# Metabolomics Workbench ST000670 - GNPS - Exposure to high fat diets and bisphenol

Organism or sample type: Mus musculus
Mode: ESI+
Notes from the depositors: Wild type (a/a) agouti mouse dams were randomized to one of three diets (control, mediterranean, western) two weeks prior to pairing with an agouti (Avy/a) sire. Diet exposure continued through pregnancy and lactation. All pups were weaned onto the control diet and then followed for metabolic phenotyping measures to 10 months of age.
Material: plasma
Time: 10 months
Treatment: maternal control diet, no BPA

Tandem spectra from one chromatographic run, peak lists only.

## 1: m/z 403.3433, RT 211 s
mass       Abundance
=====================
88.1138    4.6
184.0689   4.0
230.9424   3.0
251.1252   12.5
272.9520   4.9
302.0378   5.2
331.2060   3.6
341.0921   11.3
363.0874   3.8
363.1535   56.0
363.2527   100.0
363.2730   12.0
363.3685   5.7
385.3348   33.0
386.3095   3.9
403.3439   12.3

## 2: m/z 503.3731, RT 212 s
mass       Abundance
=====================
119.0848   1.7
120.0891   0.9
185.1317   1.4
239.1451   0.8
301.1416   2.7
359.2469   3.3
365.3203   1.0
383.2456   2.0
413.2665   44.0
425.3227   51.5
501.7610   2.3
503.3709   100.0

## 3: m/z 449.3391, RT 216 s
mass       Abundance
=====================
59.0622    84.7
149.0234   72.3
167.0329   20.1
279.1536   11.0
391.2830   72.9
391.3105   2.4
401.2211   1.3
436.3035   2.6
436.3443   100.0
449.3416   41.1

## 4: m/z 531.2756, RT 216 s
mass       Abundance
=====================
119.0847   86.6
133.0650   29.8
135.0793   4.6
145.0992   3.7
237.1673   2.8
243.1065   4.3
263.1285   11.9
307.1196   3.5
391.2874   5.5
397.1993   17.6
411.1743   6.5
436.3482   4.8
449.3289   11.7
472.1291   3.0
478.2917   5.0
478.3501   13.1
478.3882   87.5
531.2756   100.0

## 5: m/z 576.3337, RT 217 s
mass       Abundance
=====================
119.0856   31.8
133.0641   11.4
135.0800   1.2
235.1469   1.4
243.1036   5.6
263.1252   5.7
279.2312   3.6
307.1131   5.3
391.2883   1.7
397.1999   9.9
411.1814   5.0
478.3871   6.2
531.1531   1.3
531.2726   100.0
531.3779   5.7
559.4133   1.6
559.4752   3.3
576.3341   45.7

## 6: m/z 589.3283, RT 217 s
mass       Abundance
=====================
59.0626    20.1
59.0728    3.1
261.1119   1.7
263.1258   1.7
263.1456   1.7
279.2316   2.3
307.1180   2.4
397.2009   11.2
478.3892   6.8
531.2765   100.0
531.3212   1.6
531.3823   4.0
559.4677   9.3
576.3328   44.2
576.3760   2.5
576.3964   4.1
576.5083   11.1
589.3278   81.8

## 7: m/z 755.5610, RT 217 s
mass       Abundance
=====================
126.0214   8.9
319.2439   1.7
337.2518   7.8
355.2629   8.1
355.2880   1.4
365.1370   2.6
450.2745   1.6
462.2669   25.8
480.2773   100.0
496.6936   1.2
498.2879   48.1
531.2711   4.3
576.3416   1.3
589.3260   9.4
678.1596   1.9
720.5161   2.2
738.5363   27.2
755.5643   25.9

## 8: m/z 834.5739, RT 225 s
mass       Abundance
=====================
163.1089   4.6
184.0734   4.6
219.1739   5.6
336.1899   4.7
364.1924   3.7
413.2647   21.7
526.2875   2.5
548.2968   2.5
554.3677   2.7
576.2709   12.0
632.3286   12.0
660.4083   5.8
688.3938   6.7
705.4276   5.4
761.4854   10.5
816.5501   2.7
817.5460   100.0
834.5775   51.3

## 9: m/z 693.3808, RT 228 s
mass       Abundance
=====================
59.0624    5.5
184.0732   12.5
383.3480   1.6
413.2660   2.2
548.3735   1.6
548.4099   11.0
566.3224   1.6
566.4174   100.0
566.8698   1.2
615.1973   1.0
617.1819   2.0
632.1763   3.0
633.1716   15.5
633.3116   1.7
651.2007   2.4
652.1292   1.4
657.3017   1.4
693.3784   71.4

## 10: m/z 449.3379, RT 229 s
mass       Abundance
=====================
59.0620    75.8
59.0844    1.2
173.1292   1.3
177.1257   4.1
185.1300   1.2
189.1256   1.3
215.1399   1.5
341.1215   1.1
365.3228   10.0
383.3338   24.1
401.2094   3.9
401.3117   1.4
401.3409   100.0
401.6902   1.6
449.3397   38.8

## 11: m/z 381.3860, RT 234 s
mass       Abundance
=====================
59.0541    0.9
121.1046   0.6
133.0881   2.7
137.0980   0.7
190.9520   0.8
208.9664   3.3
250.9745   4.6
251.0090   1.8
252.9705   2.8
260.9578   1.9
265.2917   3.8
277.0065   4.8
319.2133   2.1
319.2423   3.4
319.3017   40.3
336.3269   13.8
363.3233   3.3
381.3838   100.0

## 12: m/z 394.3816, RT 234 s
mass       Abundance
=====================
59.0626    100.0
133.0878   4.6
149.0236   17.1
150.0271   20.2
151.0273   19.5
152.0356   8.6
168.0383   2.6
169.0387   2.9
195.1219   9.3
282.1736   3.9
319.2965   3.4
336.3214   2.7
364.3281   2.8
377.3255   5.8
381.2247   3.4
381.2984   30.5
381.3843   38.0
394.3775   28.7

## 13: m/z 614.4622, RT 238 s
mass       Abundance
=====================
133.0654   5.5
133.0847   2.1
177.0905   46.0
221.1130   1.8
414.2753   3.6
415.2305   7.8
415.2583   1.4
478.4047   1.2
480.1165   1.2
496.1538   6.7
496.3324   3.5
555.1699   35.5
564.4380   56.6
572.1538   1.3
579.3784   1.3
596.4207   2.9
612.5161   1.7
614.4630   100.0

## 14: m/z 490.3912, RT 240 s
mass       Abundance
=====================
83.0852    3.4
100.1118   42.5
149.0239   5.9
165.0291   9.0
183.0423   10.4
229.0020   33.0
271.0516   5.6
371.2377   10.0
379.1051   12.8
413.2669   37.5
417.1673   3.9
435.1703   100.0
445.3627   4.1
459.3792   5.8
477.2213   42.8
477.3024   3.4
477.3896   15.4
490.3918   55.1

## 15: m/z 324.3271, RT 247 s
mass       Abundance
=====================
59.0655    2.4
101.0644   2.1
135.1138   3.1
149.0269   9.7
156.1426   2.5
173.0561   3.6
173.1189   3.6
195.0192   14.2
219.0580   31.2
223.1134   4.1
241.1166   2.4
279.0947   43.5
279.1631   4.4
289.2032   6.7
289.2956   5.4
307.2162   2.2
307.3011   2.9
324.3259   100.0

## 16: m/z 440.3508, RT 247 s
mass       Abundance
=====================
89.0633    2.3
107.0696   3.3
161.1090   2.0
165.0870   8.6
175.1349   4.2
223.1403   4.8
271.0774   5.3
303.2893   36.2
324.3231   13.9
391.3197   3.2
399.2862   3.2
405.3415   13.4
423.3052   6.6
423.3451   25.8
429.2408   100.0
429.3059   5.5
429.3262   11.1
429.3649   7.7

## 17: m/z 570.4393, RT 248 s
mass       Abundance
=====================
101.0606   3.7
133.0646   9.6
171.1403   1.2
177.0900   90.6
184.0701   2.4
227.2002   2.7
303.2991   3.8
355.0595   1.7
361.0280   6.7
371.1979   3.1
371.2126   16.7
423.2738   2.7
464.2433   3.8
464.2783   2.8
464.3665   4.7
464.3954   3.8
553.4848   4.1
570.4334   100.0

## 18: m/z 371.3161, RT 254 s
mass       Abundance
=====================
57.0722    19.6
59.0639    15.3
71.0887    20.0
83.0483    15.0
101.0580   7.5
111.0408   6.8
111.0464   22.4
111.0647   4.7
113.1335   6.4
129.0552   77.4
143.0694   6.6
147.0658   52.6
241.1838   31.0
253.1933   19.1
259.1871   21.7
301.2378   5.2
326.3391   10.8
371.3203   100.0

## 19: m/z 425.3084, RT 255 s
mass       Abundance
=====================
151.1488   5.3
151.1576   5.3
209.0014   8.3
240.1492   6.6
245.1529   14.9
245.1645   18.6
257.1171   9.2
311.1969   7.6
341.2433   10.5
355.2456   10.8
369.2425   33.8
371.3057   18.3
381.3082   25.1
399.2508   9.5
399.3142   5.7
416.2636   17.5
416.2786   21.8
416.3735   100.0

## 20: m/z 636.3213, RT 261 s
mass       Abundance
=====================
117.0079   1.2
417.2241   1.0
507.1727   1.4
533.2198   2.7
559.1808   1.4
560.1683   1.8
563.2330   4.4
588.4437   3.5
589.2812   10.1
606.4485   39.1
606.5036   1.3
619.1854   19.1
619.2959   100.0
619.4017   2.9
619.4474   1.4
619.4894   1.9
636.3257   7.3

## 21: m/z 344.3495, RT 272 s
mass       Abundance
=====================
135.1171   0.9
150.1368   0.7
199.1826   0.8
227.2201   1.1
228.0906   0.8
255.2516   1.2
297.3344   1.6
304.3087   6.9
321.3122   0.9
322.3170   12.8
327.0782   5.5
339.3446   67.8
344.3500   100.0

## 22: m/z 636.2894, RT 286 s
mass       Abundance
=====================
352.2541   2.4
397.3824   5.5
453.1108   3.4
500.1605   2.8
509.1791   9.3
560.1713   6.8
565.2468   11.8
576.4241   5.7
576.4753   2.3
594.4453   100.0
599.3392   3.1
619.1744   11.9
619.1946   3.0
619.2179   6.8
619.2996   4.0
619.4797   2.4
621.2891   2.4
621.3167   17.8

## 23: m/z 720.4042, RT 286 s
mass       Abundance
=====================
100.1117   6.8
184.0727   1.1
509.1849   1.9
621.3074   11.4
622.3099   2.5
650.1331   4.2
693.4041   2.0
708.1696   1.1
709.4208   1.7
710.4199   100.0
720.4135   66.4

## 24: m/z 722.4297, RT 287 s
mass       Abundance
=====================
102.1283   22.3
279.1129   0.8
335.1761   1.2
433.1544   1.3
453.1215   1.5
509.1837   5.7
565.2457   3.6
621.3093   76.5
710.4191   2.8
720.2830   2.2
720.4111   6.8
722.4278   100.0

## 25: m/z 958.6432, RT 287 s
mass       Abundance
=====================
271.2057   1.4
335.1754   2.1
338.3425   2.2
433.1571   1.3
453.1228   2.2
509.1830   8.9
565.2456   8.0
621.3102   100.0
722.4277   34.3
958.6433   30.8

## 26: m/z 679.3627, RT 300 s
mass       Abundance
=====================
59.0624    17.3
223.0537   1.0
279.1136   1.4
433.1568   0.8
453.1235   1.8
509.1858   7.1
557.1625   1.3
565.2495   4.3
616.1724   6.0
619.1863   5.8
619.3123   2.4
621.3124   49.0
626.4100   3.9
643.2905   25.5
649.3328   1.0
666.3698   55.8
666.4381   0.8
679.3624   100.0

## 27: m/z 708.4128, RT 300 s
mass       Abundance
=====================
88.0781    2.0
88.1133    28.0
509.1869   4.6
565.2552   3.5
569.2299   1.1
593.5059   1.1
616.1653   4.0
619.1878   7.0
619.2947   1.5
621.3127   25.9
621.3828   1.5
643.2922   20.6
666.3724   37.4
679.3664   91.8
679.4229   1.2
679.4726   4.4
679.5340   1.5
708.4150   100.0

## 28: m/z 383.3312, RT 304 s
mass       Abundance
=====================
284.2953   12.9
284.3229   1.0
350.3342   1.0
352.3544   1.4
354.2580   1.2
354.3738   100.0
383.3305   20.8

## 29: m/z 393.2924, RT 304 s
mass       Abundance
=====================
57.0716    1.6
71.0852    3.8
114.1385   1.8
149.0232   27.1
150.0258   21.5
151.0277   18.5
163.1053   2.1
167.0373   5.1
168.0375   3.2
169.0402   2.6
209.0829   2.4
210.0841   1.2
284.2983   10.6
352.3582   2.3
354.3737   100.0
383.3330   68.0
383.3704   1.2
393.2910   14.8

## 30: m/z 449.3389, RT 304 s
mass       Abundance
=====================
59.0624    38.8
140.0764   3.2
164.1033   3.2
165.0905   2.7
289.2929   1.8
290.3008   2.4
307.2945   6.3
308.3033   10.3
350.3424   2.0
354.3746   6.0
383.3291   3.8
410.3476   3.6
418.3773   8.2
428.3468   2.2
428.3877   100.0
444.9636   3.0
446.3824   62.5
449.3342   18.8

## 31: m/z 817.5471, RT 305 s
mass       Abundance
=====================
163.1104   6.6
179.1065   13.1
184.0721   26.6
219.1733   26.0
364.1880   4.0
470.2276   8.4
485.3596   5.6
526.2910   12.1
582.3608   7.1
632.3340   9.2
688.3931   33.3
717.5610   15.5
725.5542   11.4
744.4637   9.0
774.5037   33.4
774.5605   73.9
800.5245   16.5
817.5489   100.0

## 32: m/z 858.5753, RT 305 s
mass       Abundance
=====================
59.0621    6.1
163.1112   5.7
179.1065   5.3
184.0726   4.0
219.1736   16.5
364.1858   5.1
470.2258   5.2
526.2885   8.0
632.3306   12.1
673.5320   4.2
688.3962   19.1
744.4535   11.4
774.5068   6.8
774.5624   20.7
800.5165   5.9
817.5512   46.0
817.5951   8.6
858.5700   100.0

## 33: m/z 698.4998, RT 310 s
mass       Abundance
=====================
146.9815   5.2
385.2960   2.7
474.4678   3.2
492.4798   2.5
514.4594   82.7
515.4629   55.5
519.3702   4.3
521.1408   9.7
594.1662   9.9
608.4641   9.2
612.1754   2.3
626.1591   4.1
638.1546   5.7
638.4505   100.0
639.4543   87.0
653.4438   3.4
656.1684   89.5
657.1732   8.1

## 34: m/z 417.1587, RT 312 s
mass       Abundance
=====================
57.0707    8.5
83.0504    5.1
147.1161   13.7
149.0198   12.1
159.0793   10.7
417.1601   100.0

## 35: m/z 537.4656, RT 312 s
mass       Abundance
=====================
59.0640    22.4
147.0234   5.2
147.1184   2.6
147.1269   12.1
149.0497   1.7
165.0298   5.5
177.0883   3.8
305.0266   5.0
361.1068   8.1
417.1632   100.0
433.3281   11.8
461.3959   9.2
487.2383   49.3
487.3705   25.1
487.4072   9.4

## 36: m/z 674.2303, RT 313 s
mass       Abundance
=====================
425.3974   3.6
557.1589   2.1
571.3741   48.1
614.1813   28.4
616.1777   35.3
630.4464   100.0
674.2274   10.8

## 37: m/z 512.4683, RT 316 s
mass       Abundance
=====================
85.0266    2.0
89.0595    0.7
101.0609   3.9
144.1004   6.4
327.2003   9.6
449.3364   21.6
449.3552   4.5
512.4701   100.0

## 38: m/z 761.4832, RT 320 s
mass       Abundance
=====================
163.1122   5.2
179.1032   6.6
184.0730   49.4
185.0752   7.0
219.1741   100.0
540.4755   4.7
608.4628   63.7
616.1810   4.5
632.3303   32.2
664.4664   8.8
688.3911   12.6
688.4177   4.5
702.5627   7.4
703.5657   39.5
723.5405   23.1
728.5276   49.7
752.5228   79.7
761.4848   47.3

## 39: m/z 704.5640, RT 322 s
mass       Abundance
=====================
125.0003   0.8
163.1112   0.6
184.0727   28.6
185.0760   12.4
186.0777   9.2
187.0789   1.2
445.3739   0.5
519.2015   1.8
575.2551   0.7
616.1732   1.4
617.1767   0.8
631.3204   2.3
644.3232   0.8
686.5594   1.4
687.3824   0.8
701.5544   0.7
702.3187   0.8
704.5673   100.0

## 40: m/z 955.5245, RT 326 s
mass       Abundance
=====================
557.1640   1.3
616.1758   100.0
617.1798   1.2
643.3279   10.3
676.2336   3.7
955.5267   25.5

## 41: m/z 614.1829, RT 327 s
mass       Abundance
=====================
340.3618   4.9
349.3459   17.3
352.3428   2.5
352.3614   7.5
366.3727   99.7
388.3557   68.9
388.3881   5.2
411.3564   5.4
411.4166   5.4
411.4366   13.4
555.1637   21.8
614.1830   100.0

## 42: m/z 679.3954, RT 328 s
mass       Abundance
=====================
59.0613    2.8
59.0668    1.3
119.0851   4.4
184.0723   1.0
340.3643   1.9
385.3022   2.7
415.1707   1.6
519.3628   7.0
533.3457   1.6
614.1876   1.7
619.1860   7.3
621.3470   26.8
621.3870   1.9
653.4398   100.0
670.4694   38.0
670.5229   1.2

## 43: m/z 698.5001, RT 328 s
mass       Abundance
=====================
119.0851   21.1
135.0808   2.4
340.3625   3.7
385.2944   3.3
519.3672   3.6
521.1301   3.1
521.1537   2.4
533.3497   2.8
594.1691   2.7
619.1838   3.7
621.3449   13.5
653.4407   71.4
656.1669   39.2
670.4651   18.9
679.3602   11.6
679.3975   10.6
679.5558   2.7
698.4990   100.0

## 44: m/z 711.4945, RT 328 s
mass       Abundance
=====================
59.0626    9.3
184.0735   12.2
488.4796   1.8
528.4747   17.4
621.3357   2.2
648.1529   3.9
651.1454   5.3
652.4655   23.5
652.5114   2.6
653.4237   4.6
656.1622   3.1
698.5020   2.9
701.5599   100.0
708.4000   5.3
708.4431   11.9
708.5594   5.1
709.2662   1.7
711.4949   69.6

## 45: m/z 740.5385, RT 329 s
mass       Abundance
=====================
88.1112    2.1
184.0724   2.0
259.2070   1.6
313.2762   4.1
528.4754   27.3
650.1420   1.3
651.1568   1.1
652.4654   34.2
698.4792   1.3
701.4852   1.7
701.5583   33.2
708.4039   1.7
708.4265   3.8
708.5543   2.7
711.2089   1.3
711.4919   46.3
711.5338   100.0
740.5443   19.5

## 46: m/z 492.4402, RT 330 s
mass       Abundance
=====================
102.1277   1.7
165.0911   4.0
363.1716   1.6
419.2333   1.5
429.3724   33.2
447.3481   3.8
469.3649   100.0
475.2961   1.6
492.4405   25.2

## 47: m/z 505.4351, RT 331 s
mass       Abundance
=====================
59.0628    26.1
163.1129   2.4
165.0914   5.5
307.1165   2.4
363.1782   4.1
401.3440   4.6
419.2350   4.5
427.3600   2.4
429.3725   100.0
447.3545   11.7
469.3651   55.8
475.2962   5.3
487.3873   3.6
492.3339   2.9
492.4057   15.6
492.4420   71.2
492.6031   3.0
505.4423   39.6

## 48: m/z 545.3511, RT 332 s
mass       Abundance
=====================
177.0925   1.7
317.2513   3.5
411.3584   7.9
426.1034   1.3
429.3716   100.0
485.3072   7.2
485.3383   7.2
485.3701   17.2
489.4018   11.2
489.4249   20.2
527.3186   4.5
527.3624   3.0
545.3461   30.6

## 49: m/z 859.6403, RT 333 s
mass       Abundance
=====================
184.0750   7.6
391.2872   5.0
413.2657   100.0
469.3270   5.1
469.3659   12.8
595.4675   3.1
616.1783   2.4
617.4510   16.6
727.5680   4.9
741.4468   16.4
778.5363   29.5
778.5748   3.2
798.5633   30.0
799.5211   2.1
800.5161   64.9
800.5741   35.7
801.5092   2.1
859.6408   38.3

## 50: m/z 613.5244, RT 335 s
mass       Abundance
=====================
187.1483   1.1
203.1307   4.3
203.1847   3.7
299.0592   2.4
325.2754   1.1
327.2882   14.3
370.3582   2.7
381.2942   2.7
410.2846   1.2
427.2826   2.5
427.3172   3.3
427.3576   1.7
427.3822   2.9
469.3700   2.3
506.0726   3.6
555.1644   1.4
611.4278   1.5
613.5184   100.0

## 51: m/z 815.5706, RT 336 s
mass       Abundance
=====================
184.0734   16.9
219.1742   5.2
233.1906   2.3
755.5084   2.2
757.5454   1.2
780.5506   100.0
804.5526   1.7
815.5618   12.7

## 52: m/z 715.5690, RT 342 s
mass       Abundance
=====================
124.9972   1.3
184.0735   59.8
327.0791   7.1
383.1430   11.4
439.2027   24.6
495.2755   19.0
551.3284   18.5
551.4323   3.3
551.5118   4.2
697.5462   3.7
715.5748   100.0

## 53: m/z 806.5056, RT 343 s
mass       Abundance
=====================
184.0738   66.2
185.0774   6.0
186.0776   1.8
219.1744   8.3
220.1780   6.9
221.1801   2.8
370.1737   3.2
588.3416   3.4
803.9648   1.9
804.5569   100.0

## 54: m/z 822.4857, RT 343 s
mass       Abundance
=====================
184.0740   8.5
185.0779   1.3
370.1750   2.8
588.3447   2.5
804.5541   5.5
806.5135   100.0
822.4840   66.3

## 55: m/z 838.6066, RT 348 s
mass       Abundance
=====================
124.9995   1.6
184.0729   54.2
653.5392   1.4
756.5502   45.0
780.5521   100.0
830.5668   13.9
838.6024   25.4

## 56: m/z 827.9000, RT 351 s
mass       Abundance
=====================
184.0726   100.0
185.0753   7.9
644.4720   17.2
645.4809   19.0
669.4847   3.2
768.4622   12.6
769.4782   19.4
769.5511   4.4
801.5418   4.6
802.5341   6.4
803.5374   3.2
804.5526   4.1
806.5659   24.4
807.5707   31.3
808.5754   7.0
809.5867   59.7
810.5744   4.8
810.5997   4.4

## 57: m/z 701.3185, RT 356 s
mass       Abundance
=====================
125.0018   2.9
139.0753   1.8
165.0548   1.2
165.0905   1.2
177.0939   1.4
184.0722   100.0
221.1584   2.4
289.2898   4.0
307.2980   4.3
319.2303   1.7
417.3716   3.3
427.3610   2.2
428.3737   1.2
445.3677   48.8
560.4687   1.7
683.5474   2.4

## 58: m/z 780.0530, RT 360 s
mass       Abundance
=====================
125.0011   1.1
184.0732   77.7
596.4756   1.1
706.5399   1.9
721.4566   1.0
744.5542   100.0
778.5341   1.8

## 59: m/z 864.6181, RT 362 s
mass       Abundance
=====================
184.0733   37.6
185.0765   6.3
186.0790   2.3
806.5698   88.8
807.5698   1.1
808.5767   100.0
809.5854   2.0
864.6232   17.4

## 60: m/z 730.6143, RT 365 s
mass       Abundance
=====================
124.9993   1.9
184.0735   100.0
185.0759   10.9
712.5839   1.7
